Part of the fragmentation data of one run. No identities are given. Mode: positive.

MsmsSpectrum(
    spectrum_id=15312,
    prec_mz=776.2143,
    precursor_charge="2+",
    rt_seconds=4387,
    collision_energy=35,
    peakList={730.2827: 1.00, 253.2595: 0.86, 700.1674: 0.53, 750.7314: 0.44, 725.4523: 0.32, 508.5921: 0.31, 605.4363: 0.30, 713.5884: 0.25, 494.3013: 0.22, 523.4089: 0.22, 1186.0354: 0.18, 383.6686: 0.16}
)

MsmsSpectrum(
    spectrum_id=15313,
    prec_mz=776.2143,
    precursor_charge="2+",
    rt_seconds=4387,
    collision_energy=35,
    peakList={758.8154: 1.00, 1533.1830: 0.94, 506.8495: 0.65, 760.3248: 0.63, 525.1128: 0.36, 741.0862: 0.36, 523.8580: 0.31, 496.6178: 0.20, 759.5880: 0.17, 674.1218: 0.13, 492.6348: 0.11, 1053.2834: 0.11, 474.9913: 0.09, 822.7538: 0.08, 261.5052: 0.07, 632.9792: 0.07, 1399.4650: 0.05}
)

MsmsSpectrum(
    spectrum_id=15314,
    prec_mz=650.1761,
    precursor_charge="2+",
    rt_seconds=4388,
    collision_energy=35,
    peakList={524.5700: 1.00}
)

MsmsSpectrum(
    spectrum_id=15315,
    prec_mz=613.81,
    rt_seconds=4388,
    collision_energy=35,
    peakList={360.9592: 1.00, 315.0752: 0.40, 567.2136: 0.29, 568.2159: 0.22, 298.2083: 0.18, 344.1264: 0.10, 595.1357: 0.08, 342.1407: 0.07, 539.6928: 0.07, 532.9446: 0.06}
)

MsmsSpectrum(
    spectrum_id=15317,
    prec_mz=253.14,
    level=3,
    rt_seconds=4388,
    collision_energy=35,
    peakList={151.0023: 1.00}
)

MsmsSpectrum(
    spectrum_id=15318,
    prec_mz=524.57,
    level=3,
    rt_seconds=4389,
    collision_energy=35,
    peakList={398.5195: 1.00, 399.3054: 0.05}
)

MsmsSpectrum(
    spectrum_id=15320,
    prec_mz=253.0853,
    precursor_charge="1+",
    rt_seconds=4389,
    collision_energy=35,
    peakList={151.0208: 1.00, 238.0698: 0.16, 151.9468: 0.11, 239.2338: 0.10, 128.9363: 0.08, 197.1121: 0.07}
)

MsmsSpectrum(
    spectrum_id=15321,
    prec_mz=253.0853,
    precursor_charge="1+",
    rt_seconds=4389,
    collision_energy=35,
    peakList={151.0269: 1.00, 152.0734: 0.35, 238.1486: 0.23, 239.0866: 0.11, 225.0982: 0.08, 129.0680: 0.08, 197.0824: 0.05}
)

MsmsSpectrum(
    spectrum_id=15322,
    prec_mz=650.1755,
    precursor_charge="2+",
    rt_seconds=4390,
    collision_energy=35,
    peakList={524.8172: 1.00, 524.1904: 0.41}
)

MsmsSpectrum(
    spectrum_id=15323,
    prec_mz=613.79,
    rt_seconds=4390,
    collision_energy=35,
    peakList={361.1433: 1.00, 595.0842: 0.30, 361.9851: 0.22, 315.1119: 0.16, 567.2546: 0.15, 569.5052: 0.15, 486.9776: 0.15, 567.9763: 0.13, 253.1179: 0.10, 596.0662: 0.10, 587.1310: 0.09, 555.6457: 0.08, 348.3769: 0.07, 332.8373: 0.06, 383.2525: 0.05, 420.3991: 0.05, 586.1169: 0.05, 316.1315: 0.04, 570.4301: 0.04}
)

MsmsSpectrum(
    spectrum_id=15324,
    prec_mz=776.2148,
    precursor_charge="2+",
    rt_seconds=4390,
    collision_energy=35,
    peakList={759.8983: 1.00, 758.9534: 0.83, 526.0644: 0.81, 525.2549: 0.67, 506.8503: 0.62, 778.0403: 0.47, 730.9844: 0.43, 438.9552: 0.41, 697.7631: 0.36, 732.5739: 0.31, 712.8853: 0.31, 391.4589: 0.28, 242.3643: 0.26, 689.4648: 0.24, 956.1223: 0.18, 745.5424: 0.17, 730.2527: 0.17, 617.8692: 0.15, 496.8358: 0.14, 717.6068: 0.13, 604.7343: 0.08, 1521.5166: 0.07}
)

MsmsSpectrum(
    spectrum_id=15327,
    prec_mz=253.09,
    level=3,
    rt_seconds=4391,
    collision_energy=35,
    peakList={150.9924: 1.00, 167.1391: 0.22, 168.8947: 0.16, 191.0813: 0.14, 224.9595: 0.11, 197.0182: 0.09, 179.1059: 0.07}
)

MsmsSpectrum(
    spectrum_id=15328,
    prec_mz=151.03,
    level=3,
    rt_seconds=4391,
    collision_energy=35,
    peakList={106.6947: 1.00, 123.0438: 0.97, 78.9179: 0.77, 95.0292: 0.24}
)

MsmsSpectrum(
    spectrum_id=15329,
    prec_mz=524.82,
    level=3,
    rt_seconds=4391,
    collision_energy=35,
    peakList={398.8361: 1.00, 398.1969: 0.60}
)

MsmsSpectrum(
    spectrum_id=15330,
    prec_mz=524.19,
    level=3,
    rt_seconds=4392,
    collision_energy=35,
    peakList={398.4991: 1.00}
)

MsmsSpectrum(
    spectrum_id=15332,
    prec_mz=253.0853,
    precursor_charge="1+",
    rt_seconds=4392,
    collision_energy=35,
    peakList={151.0236: 1.00, 238.1468: 0.15, 225.2436: 0.14, 129.0478: 0.10, 197.1143: 0.05, 185.0247: 0.05}
)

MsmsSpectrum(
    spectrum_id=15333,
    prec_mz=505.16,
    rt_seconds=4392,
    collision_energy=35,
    peakList={253.0792: 1.00}
)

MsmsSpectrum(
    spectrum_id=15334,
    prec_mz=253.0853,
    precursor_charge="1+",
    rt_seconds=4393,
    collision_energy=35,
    peakList={151.0676: 1.00, 151.9734: 0.25, 238.1655: 0.17, 225.1761: 0.13, 129.0207: 0.11, 239.1572: 0.05, 197.1813: 0.05, 226.0547: 0.05, 185.0167: 0.04}
)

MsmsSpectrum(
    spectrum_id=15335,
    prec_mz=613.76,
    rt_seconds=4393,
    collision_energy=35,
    peakList={361.0484: 1.00, 596.0901: 0.31, 567.5268: 0.30, 315.1847: 0.16, 487.3151: 0.08, 604.8254: 0.06, 362.2427: 0.05, 552.8585: 0.05, 262.8983: 0.05, 416.0410: 0.05, 402.1074: 0.04, 551.4882: 0.04}
)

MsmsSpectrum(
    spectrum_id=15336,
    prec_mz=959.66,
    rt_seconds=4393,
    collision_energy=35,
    peakList={707.2383: 1.00, 867.4894: 0.41, 705.5920: 0.35, 619.0634: 0.33, 688.6740: 0.28, 477.5608: 0.25, 878.6064: 0.17}
)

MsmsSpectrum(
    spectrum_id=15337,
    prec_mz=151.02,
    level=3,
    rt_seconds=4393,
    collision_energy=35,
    peakList={107.0744: 1.00, 132.9603: 0.67}
)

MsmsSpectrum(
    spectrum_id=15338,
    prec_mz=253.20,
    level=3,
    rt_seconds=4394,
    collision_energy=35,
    peakList={238.5589: 1.00, 103.0263: 0.67, 129.1451: 0.51}
)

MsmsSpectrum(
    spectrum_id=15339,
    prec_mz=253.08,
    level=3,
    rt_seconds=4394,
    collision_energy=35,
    peakList={150.9661: 1.00, 224.4486: 0.37}
)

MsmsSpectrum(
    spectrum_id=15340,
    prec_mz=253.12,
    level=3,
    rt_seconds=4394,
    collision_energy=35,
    peakList={151.0227: 1.00, 238.0566: 0.19, 225.2357: 0.06, 128.9499: 0.06, 151.9426: 0.05, 154.9971: 0.04, 133.0192: 0.04}
)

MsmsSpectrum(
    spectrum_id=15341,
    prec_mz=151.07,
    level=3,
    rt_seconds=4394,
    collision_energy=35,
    peakList={106.9215: 1.00, 122.9766: 0.99, 95.0272: 0.84, 132.9669: 0.38, 79.0028: 0.23}
)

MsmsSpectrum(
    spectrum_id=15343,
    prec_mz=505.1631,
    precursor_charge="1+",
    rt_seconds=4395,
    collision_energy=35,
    peakList={253.1485: 1.00}
)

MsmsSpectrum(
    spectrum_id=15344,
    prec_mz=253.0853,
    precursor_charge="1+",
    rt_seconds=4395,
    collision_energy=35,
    peakList={150.9301: 1.00, 238.1525: 0.17, 152.0617: 0.16, 129.0441: 0.12, 239.1783: 0.07, 226.1614: 0.06, 225.0969: 0.05, 179.1716: 0.05}
)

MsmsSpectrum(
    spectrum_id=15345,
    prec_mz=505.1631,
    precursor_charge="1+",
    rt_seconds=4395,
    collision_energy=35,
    peakList={254.1323: 1.00, 253.1252: 0.76, 488.2189: 0.17, 463.0522: 0.16, 315.1416: 0.07, 440.9422: 0.07, 488.9965: 0.05, 422.4570: 0.04, 471.2352: 0.04}
)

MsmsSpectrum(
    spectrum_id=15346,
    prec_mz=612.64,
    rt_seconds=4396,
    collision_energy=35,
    peakList={361.1498: 1.00, 593.7314: 0.31, 417.4033: 0.21, 567.1911: 0.14, 314.8623: 0.12, 594.9472: 0.11, 359.8765: 0.11, 554.5515: 0.11, 254.2594: 0.09, 359.0821: 0.08, 330.8953: 0.06, 478.1889: 0.06, 342.1462: 0.05, 446.0867: 0.05, 432.2985: 0.05}
)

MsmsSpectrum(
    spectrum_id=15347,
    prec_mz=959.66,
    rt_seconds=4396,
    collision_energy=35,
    peakList={358.9826: 1.00}
)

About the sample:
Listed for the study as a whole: food metagenome, blank sample
Instrument: LTQ-FT (Thermo Fisher Scientific)
Sample: food: Honey; organism: food metagenome
Dataset: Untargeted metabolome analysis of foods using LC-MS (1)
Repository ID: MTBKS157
